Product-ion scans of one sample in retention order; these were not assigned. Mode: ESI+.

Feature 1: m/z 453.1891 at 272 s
453.190,999; 451.275,61; 155.070,44; 435.275,40; 153.089,38
251.069,38; 163.133,35; 435.342,33; 227.125,31; 401.329,28
315.149,27; 89.055,26; 306.215,25; 326.149,25; 450.750,25
417.359,24; 193.147,23; 332.163,23

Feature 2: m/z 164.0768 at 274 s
105.029,999; 164.076,292; 106.033,109

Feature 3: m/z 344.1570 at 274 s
163.073,999; 105.029,144; 164.077,108

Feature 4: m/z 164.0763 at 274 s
105.029,999; 164.077,351; 106.032,99

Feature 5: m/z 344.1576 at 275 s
163.073,999; 105.029,134; 164.077,105

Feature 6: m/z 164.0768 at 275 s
105.029,999; 164.077,334; 106.032,103

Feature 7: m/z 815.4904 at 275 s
815.487,999; 813.006,132; 813.509,119; 133.083,50; 812.478,40
177.109,32; 291.232,22; 89.055,20; 247.203,14; 221.136,14
265.160,14; 804.488,12; 783.487,12; 804.995,11; 752.944,10
210.117,10; 311.200,9; 199.124,9

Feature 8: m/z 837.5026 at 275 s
837.499,999; 835.521,150; 835.020,136; 133.083,48; 834.497,47
177.111,39; 89.055,30; 247.205,23; 291.230,23; 166.089,22
87.038,20; 805.001,14; 804.499,14; 221.137,13; 102.062,13
232.132,12; 335.255,12; 243.153,11

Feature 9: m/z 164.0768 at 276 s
105.029,999; 164.076,351; 106.033,99

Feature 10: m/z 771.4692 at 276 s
771.461,999; 768.979,162; 769.480,137; 133.082,77; 177.110,56
221.137,41; 768.450,40; 89.053,40; 291.231,34; 265.163,29
199.125,21; 87.040,20; 124.077,17; 175.094,16; 166.088,15
760.471,15; 247.207,15; 188.103,15

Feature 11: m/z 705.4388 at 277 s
365.137,999; 366.140,195; 702.941,21

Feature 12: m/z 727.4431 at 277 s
727.435,999; 724.954,93; 725.457,89; 177.110,60; 133.083,59
89.055,48; 724.426,33; 247.206,31; 291.231,29; 199.123,22
221.138,21; 265.166,18; 155.095,16; 243.152,16; 87.039,15
165.089,15; 127.148,14; 175.093,13

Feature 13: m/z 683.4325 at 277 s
133.083,999; 680.930,830; 177.110,775; 681.432,771; 221.138,583
89.055,564; 365.136,400; 291.234,386; 366.142,368; 680.397,339
247.205,326; 243.150,294; 681.932,276; 265.164,268; 199.124,262
165.090,252; 155.095,197; 209.118,180

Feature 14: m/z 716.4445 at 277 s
133.083,999; 713.408,676; 177.111,592; 89.054,585; 291.232,559
713.913,558; 166.090,552; 716.443,486; 714.415,302; 232.130,298
451.231,296; 221.140,294; 144.073,290; 254.143,285; 311.205,281
333.218,253; 495.260,250; 247.206,248

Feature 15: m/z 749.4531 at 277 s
749.447,999; 746.968,136; 747.471,109; 133.082,68; 177.111,45
89.054,38; 243.151,26; 291.230,24; 746.441,21; 221.137,19
199.125,18; 210.116,16; 738.458,15; 716.944,14; 265.162,14
87.038,14; 155.097,14; 232.134,12

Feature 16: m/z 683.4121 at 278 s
683.409,999; 680.928,104; 681.431,90; 133.083,68; 177.110,51
89.055,37; 680.402,31; 291.233,22; 221.137,22; 366.140,22
365.136,21; 247.205,18; 672.420,17; 243.151,16; 265.165,13
165.088,12; 131.067,11; 672.914,10

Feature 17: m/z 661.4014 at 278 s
661.396,999; 658.914,65; 133.083,64; 659.417,57; 177.110,49
89.055,33; 365.137,28; 658.386,25; 291.231,24; 221.138,22
243.150,20; 199.124,20; 247.206,18; 155.098,15; 650.403,12
121.060,12; 265.165,10; 209.116,10

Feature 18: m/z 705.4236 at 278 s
705.421,999; 365.137,246; 702.943,85; 703.446,73; 366.140,41
133.083,38; 177.111,35; 702.416,27; 221.137,25; 89.055,24
243.150,19; 291.231,19; 188.098,18; 694.428,16; 199.125,15
247.206,12; 694.929,11; 265.163,10

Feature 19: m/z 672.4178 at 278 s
133.083,999; 669.382,719; 177.111,621; 291.232,588; 669.885,554
89.055,485; 247.206,403; 451.230,376; 188.103,366; 311.202,352
144.073,347; 672.414,340; 495.255,330; 254.142,329; 232.131,325
670.387,287; 333.215,275; 355.230,273

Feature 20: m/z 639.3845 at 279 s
639.382,999; 636.903,89; 637.405,68; 133.083,48; 177.110,41
221.137,36; 636.373,28; 89.055,27; 291.232,24; 628.395,21
199.123,21; 243.150,19; 265.164,16; 628.891,15; 155.096,15
247.205,12; 210.115,10; 165.089,9

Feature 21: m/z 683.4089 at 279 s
683.408,999; 681.433,64; 680.928,63; 177.109,40; 133.083,38
291.231,31; 365.135,25; 221.139,22; 89.054,21; 366.138,20
247.205,19; 121.062,16; 680.392,16; 265.161,15; 87.039,14
166.088,14; 188.101,12; 155.097,12

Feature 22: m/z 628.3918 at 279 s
133.083,999; 89.055,845; 625.356,760; 188.101,732; 177.111,690
166.087,599; 291.229,593; 625.860,575; 210.111,471; 451.230,456
232.128,406; 355.231,402; 247.204,371; 144.074,354; 624.859,354
311.203,307; 254.140,288; 565.326,285

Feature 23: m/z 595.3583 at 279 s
595.356,999; 133.083,50; 177.111,42; 592.877,42; 593.377,42
221.138,33; 592.346,31; 89.054,30; 155.097,23; 584.363,20
291.231,17; 584.867,15; 199.125,15; 247.205,14; 165.090,14
124.078,11; 121.059,9; 265.164,8

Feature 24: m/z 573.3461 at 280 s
573.343,999; 133.082,65; 177.110,44; 89.055,34; 570.849,33
221.137,24; 570.332,21; 571.357,21; 562.352,20; 199.127,19
121.062,17; 291.233,17; 165.089,16; 155.096,14; 127.144,13
247.205,13; 562.856,12; 209.116,11

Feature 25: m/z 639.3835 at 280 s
639.383,999; 133.084,71; 636.905,57; 637.405,57; 89.054,35
177.111,35; 636.367,22; 221.137,21; 199.127,20; 291.235,18
628.392,17; 247.201,16; 155.098,16; 243.151,14; 254.142,13
144.075,13; 166.087,12; 628.890,12

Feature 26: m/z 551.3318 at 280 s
551.330,999; 133.083,68; 177.111,41; 548.845,35; 199.124,34
549.354,27; 89.054,25; 221.138,25; 548.323,23; 540.338,21
477.270,20; 85.096,16; 155.097,16; 165.090,15; 291.234,14
188.101,14; 146.089,13; 540.843,13

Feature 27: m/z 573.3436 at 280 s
573.343,999; 133.082,43; 177.112,39; 571.344,34; 570.848,30
570.336,30; 89.055,22; 570.667,19; 291.232,17; 571.003,17
562.352,14; 121.061,13; 247.206,12; 155.096,11; 199.123,11
221.135,10; 166.089,10; 85.095,8

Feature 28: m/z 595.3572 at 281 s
595.357,999; 592.874,60; 133.084,48; 89.054,45; 593.378,37
165.090,26; 291.235,26; 592.349,24; 85.098,19; 221.138,19
247.206,18; 155.096,16; 121.061,16; 584.363,15; 177.111,15
188.101,15; 199.123,15; 117.088,14

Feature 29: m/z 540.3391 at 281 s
177.110,999; 89.055,909; 133.082,875; 537.302,557; 540.344,545
85.096,516; 291.230,498; 188.103,442; 495.257,359; 363.178,325
452.239,308; 311.203,298; 407.202,293; 127.142,271; 232.130,266
537.810,261; 247.211,257; 144.076,244

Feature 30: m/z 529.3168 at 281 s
529.318,999; 177.111,43; 133.082,41; 89.055,38; 526.310,35
526.643,32; 527.313,26; 526.837,23; 526.809,23; 526.977,20
183.173,19; 127.145,18; 221.140,18; 291.231,18; 155.096,17
199.122,16; 166.089,14; 85.096,14

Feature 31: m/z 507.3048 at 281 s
507.304,999; 89.055,68; 133.083,42; 429.318,37; 504.294,29
504.795,24; 291.232,22; 505.294,19; 504.352,19; 199.124,17
165.087,16; 505.341,16; 166.088,16; 121.061,15; 177.111,15
254.143,15; 85.095,13; 155.096,13

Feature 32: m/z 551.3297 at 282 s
551.331,999; 549.353,65; 89.055,54; 133.081,53; 177.110,49
548.838,41; 221.139,41; 548.326,41; 166.091,26; 121.060,26
548.371,26; 473.347,24; 199.124,24; 85.095,24; 155.096,23
165.087,17; 102.061,17; 291.231,16

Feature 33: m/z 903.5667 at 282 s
903.564,999; 899.608,25; 900.615,15; 901.539,14; 901.578,12
199.097,8; 589.296,8; 177.111,7; 680.435,6; 247.204,6
461.275,6; 817.449,6; 144.071,5; 322.683,5; 734.438,5
900.505,5; 146.097,5; 882.586,5

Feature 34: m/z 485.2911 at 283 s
485.290,999; 482.283,81; 221.137,34; 89.056,33; 121.062,33
165.088,31; 166.088,29; 483.353,29; 482.780,26; 295.225,24
483.258,22; 133.083,21; 483.284,18; 210.118,18; 85.095,18
429.315,18; 247.203,17; 232.125,16

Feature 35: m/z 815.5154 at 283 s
815.513,999; 813.510,18; 811.560,17; 813.547,16; 89.055,14
729.404,14; 812.557,13; 811.478,9; 375.197,7; 812.998,7
133.082,7; 811.993,6; 812.365,6; 811.351,6; 516.379,6
521.343,6; 779.484,6; 353.198,5

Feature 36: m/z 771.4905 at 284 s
771.486,999; 769.360,53; 768.511,18; 475.299,14; 769.461,14
767.491,13; 767.524,11; 476.306,11; 89.055,11; 769.517,11
709.339,9; 768.431,8; 608.345,8; 734.946,8; 391.213,7
767.978,7; 144.073,6; 353.225,6

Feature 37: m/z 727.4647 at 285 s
727.461,999; 723.477,39; 724.481,35; 725.444,33; 725.514,26
133.083,24; 227.128,24; 177.111,16; 85.095,15; 319.222,14
706.480,13; 166.084,13; 232.130,13; 723.957,12; 89.054,11
435.274,11; 293.206,11; 385.174,11

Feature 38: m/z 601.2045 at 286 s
601.203,999; 381.097,46; 233.077,40; 598.391,25; 382.102,24
599.388,17; 234.080,15; 365.137,13; 133.084,12; 479.170,12
177.109,12; 518.382,12; 597.389,11; 319.227,11; 599.432,10
155.100,9; 422.374,9; 261.110,8

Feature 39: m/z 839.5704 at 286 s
839.570,999; 837.550,120; 836.506,15; 835.618,12; 837.425,12
384.261,8; 835.501,7; 838.063,7; 485.296,7; 836.992,6
836.626,6; 547.352,6; 392.200,6; 815.472,6; 357.250,5
495.295,5; 835.431,5; 225.071,5

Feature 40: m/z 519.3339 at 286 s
519.333,999; 517.371,871; 177.109,36; 133.083,31; 516.325,21
516.382,21; 124.080,19; 155.097,19

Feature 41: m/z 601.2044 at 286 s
601.204,999; 381.095,63; 479.167,48; 233.079,32; 480.174,16
598.388,15; 221.137,14; 382.098,12; 599.362,10; 133.085,10
177.109,9; 597.384,8; 261.108,8; 599.315,7; 188.103,7
598.462,5; 596.393,5; 592.365,5

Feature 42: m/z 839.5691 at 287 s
839.568,999; 837.551,97; 835.625,10; 297.240,8; 836.494,7
836.598,6; 835.528,6; 819.599,6; 219.134,5; 836.995,5
133.086,5

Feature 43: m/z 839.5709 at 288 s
839.569,999; 837.554,33; 835.621,9; 837.496,7; 836.601,6

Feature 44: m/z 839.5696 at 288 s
839.570,999; 837.556,28; 835.618,15; 836.615,10; 835.668,5

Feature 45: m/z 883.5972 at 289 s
883.596,999; 879.649,34; 880.655,11; 133.083,10; 881.660,9
881.586,8; 177.107,7

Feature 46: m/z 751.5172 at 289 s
751.518,999; 749.504,30; 748.566,6

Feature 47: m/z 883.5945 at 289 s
883.596,999; 879.646,35; 880.634,11; 881.600,8; 177.111,5
881.569,5

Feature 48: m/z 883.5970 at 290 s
883.596,999; 879.645,23; 880.626,10; 177.112,8; 519.329,7
881.583,6

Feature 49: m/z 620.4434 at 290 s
620.444,999; 617.424,175; 540.008,101; 618.429,65; 477.994,31
558.011,20; 393.968,16; 413.979,16

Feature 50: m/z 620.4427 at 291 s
620.443,999; 540.006,77; 617.425,70; 618.426,37; 477.993,25
558.020,21

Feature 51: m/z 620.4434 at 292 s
620.443,999; 617.426,61; 540.006,40; 618.435,24; 558.012,16

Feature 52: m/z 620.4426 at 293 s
620.443,999; 617.421,33; 540.009,28; 618.425,16

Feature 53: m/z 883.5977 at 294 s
883.596,999; 879.643,17; 880.649,9; 881.585,7

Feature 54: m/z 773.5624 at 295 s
773.560,999; 133.083,637; 177.110,420; 89.054,260; 271.264,165
221.139,144; 183.210,120; 315.288,118; 265.164,115; 591.360,115
227.236,71; 175.093,69; 353.216,61; 113.127,58; 397.241,56
85.095,54; 99.112,52; 309.189,51

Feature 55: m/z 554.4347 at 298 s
133.083,999; 89.055,617; 177.110,589; 371.228,343; 554.435,266
221.137,188; 183.208,179; 271.264,168; 315.289,154; 85.096,145
113.130,118; 99.113,114; 227.237,109; 127.145,89; 327.200,86
372.231,86; 117.087,84; 283.177,69

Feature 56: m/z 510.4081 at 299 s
133.082,999; 89.055,729; 327.201,706; 177.110,621; 510.410,343
221.138,189; 183.209,184; 85.097,155; 271.264,146; 315.288,145
113.129,112; 227.236,111; 99.112,109; 127.146,103; 328.204,100
283.176,91; 239.149,84; 134.086,71

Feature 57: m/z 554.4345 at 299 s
133.083,999; 89.055,614; 177.110,608; 371.227,495; 554.435,305
183.209,232; 221.138,199; 315.290,185; 271.263,182; 85.096,140
227.236,105; 99.112,104; 372.232,99; 113.128,97; 283.174,96
117.088,82; 327.201,67; 134.085,67

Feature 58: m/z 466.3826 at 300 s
133.083,999; 283.175,800; 89.055,730; 177.110,521; 466.382,284
183.209,171; 85.096,146; 271.262,135; 113.129,124; 99.112,106
239.148,104; 284.180,103; 127.146,99; 221.137,92; 227.237,75
134.085,70; 195.121,69; 315.289,62

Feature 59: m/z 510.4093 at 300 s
133.083,999; 89.054,740; 327.202,618; 177.110,603; 183.210,291
510.409,260; 271.264,175; 328.205,158; 85.096,151; 221.138,132
99.113,129; 315.290,110; 113.130,96; 283.175,91; 127.145,90
134.088,85; 178.114,84; 227.237,55

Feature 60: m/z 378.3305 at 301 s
195.121,999; 89.055,468; 133.083,402; 378.330,150; 177.110,125
85.096,114; 183.209,85; 196.125,83; 113.128,79; 99.113,60
107.066,56; 151.094,55; 127.146,55; 271.264,31; 134.087,29
227.234,28; 141.161,27; 90.059,21

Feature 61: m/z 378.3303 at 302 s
195.121,999; 89.055,618; 133.083,455; 177.111,147; 85.097,125
183.209,123; 378.330,120; 113.128,99; 196.125,96; 107.066,94
99.112,91; 127.145,77; 151.094,60; 333.302,29; 227.234,28
134.086,23; 184.211,20; 141.160,20

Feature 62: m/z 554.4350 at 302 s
133.083,999; 89.055,615; 371.227,559; 177.110,556; 554.434,391
183.209,277; 221.137,221; 271.262,192; 315.290,149; 372.231,118
85.096,97; 265.164,86; 283.175,86; 127.145,86; 327.202,81
117.087,70; 134.085,70; 227.235,68

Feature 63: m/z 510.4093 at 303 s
133.082,999; 89.055,690; 327.201,481; 177.110,402; 183.208,148
510.410,138; 271.263,125; 221.137,121; 328.207,111; 85.095,103
315.290,80; 239.148,76; 134.086,66; 99.112,62; 113.125,55
465.378,51; 127.145,46; 283.177,45

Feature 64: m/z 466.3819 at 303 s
133.083,999; 89.055,929; 283.176,846; 177.111,603; 466.381,273
183.209,182; 271.263,146; 85.096,129; 284.179,115; 113.128,107
195.122,93; 99.113,88; 227.235,84; 134.085,84; 315.288,77
178.114,69; 127.146,63; 239.144,62

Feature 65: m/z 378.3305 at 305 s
195.121,999; 89.055,543; 133.083,427; 177.110,132; 378.331,92
85.097,85; 151.094,85; 196.125,80; 107.066,71; 99.112,67
183.209,59; 113.128,51; 127.147,41; 271.267,41; 134.085,35
90.061,28; 178.113,27

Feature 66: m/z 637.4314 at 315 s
637.428,999; 634.460,631; 635.406,250; 635.897,179; 635.447,148
633.454,106; 337.106,76; 133.088,35; 634.231,30; 199.159,28
635.325,27; 232.146,26; 231.118,23; 236.125,23; 574.007,23
625.927,23; 338.117,21; 135.106,21

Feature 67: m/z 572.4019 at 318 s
569.366,999; 117.086,769; 569.399,521; 572.409,456; 569.852,434
186.124,419; 337.108,419; 570.405,251; 389.255,244; 215.145,241
570.850,197; 89.053,190; 291.216,190; 175.132,171; 570.370,157
233.170,153; 283.283,153; 393.357,150

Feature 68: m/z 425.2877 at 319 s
425.287,999; 423.305,21; 180.987,21; 155.079,15; 109.059,15
245.095,15; 265.253,15; 255.218,14; 269.236,14; 271.197,14
145.100,14; 196.103,13; 407.335,13; 237.055,13; 279.268,13
183.970,12; 131.080,12; 179.145,12

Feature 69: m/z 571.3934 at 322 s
569.399,999; 568.383,155; 156.091,146; 173.114,146; 491.284,135
365.137,122; 185.115,117; 197.113,103; 333.193,95; 115.069,83
214.141,83; 553.442,81; 261.108,77; 387.245,77; 400.055,77
530.340,77; 510.443,72; 144.092,70

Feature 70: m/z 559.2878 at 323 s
559.291,999; 557.412,133; 557.371,129; 557.339,105; 221.231,56
479.398,56; 556.375,52; 117.086,51; 203.136,46; 209.156,46
441.374,46; 107.105,45; 284.278,43; 81.025,41; 538.377,41
540.307,40; 413.284,39; 347.258,38

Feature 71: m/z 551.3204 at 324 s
551.319,999; 549.308,64; 549.372,35; 548.405,31; 449.262,29
451.267,29; 477.245,28; 548.369,15; 478.259,13; 513.296,13
338.100,12; 549.604,12; 193.116,12; 261.095,11; 493.244,9
496.260,9; 155.106,9; 349.212,9

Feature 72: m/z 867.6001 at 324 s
867.600,999; 551.318,766; 552.326,171; 863.557,152; 863.612,120
864.592,95; 865.543,89; 865.581,75; 864.523,55; 545.383,52
863.479,40; 864.458,36; 559.270,34; 574.856,34; 551.249,33
496.367,32; 204.142,31; 451.328,31

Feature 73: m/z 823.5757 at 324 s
823.574,999; 819.496,89; 820.498,80; 820.577,80; 821.498,58
819.585,52; 365.135,47; 821.433,33; 821.568,32; 822.027,32
117.087,26; 551.323,23; 649.376,23; 698.748,23; 468.245,21
163.148,18; 234.081,18; 133.074,17

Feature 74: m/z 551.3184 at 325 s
551.320,999; 549.302,92; 549.381,40; 548.371,35; 477.240,28
133.082,23; 449.261,22; 337.106,16; 298.348,15; 89.055,14
548.559,14; 549.261,13; 450.265,12; 548.693,12; 549.227,12
118.090,11; 197.218,11; 260.162,11

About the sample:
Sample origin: Homo sapiens
Mass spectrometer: maXis
Sample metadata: material: skin; clinical group: healthy
Study: DrugMetabolism
Keywords: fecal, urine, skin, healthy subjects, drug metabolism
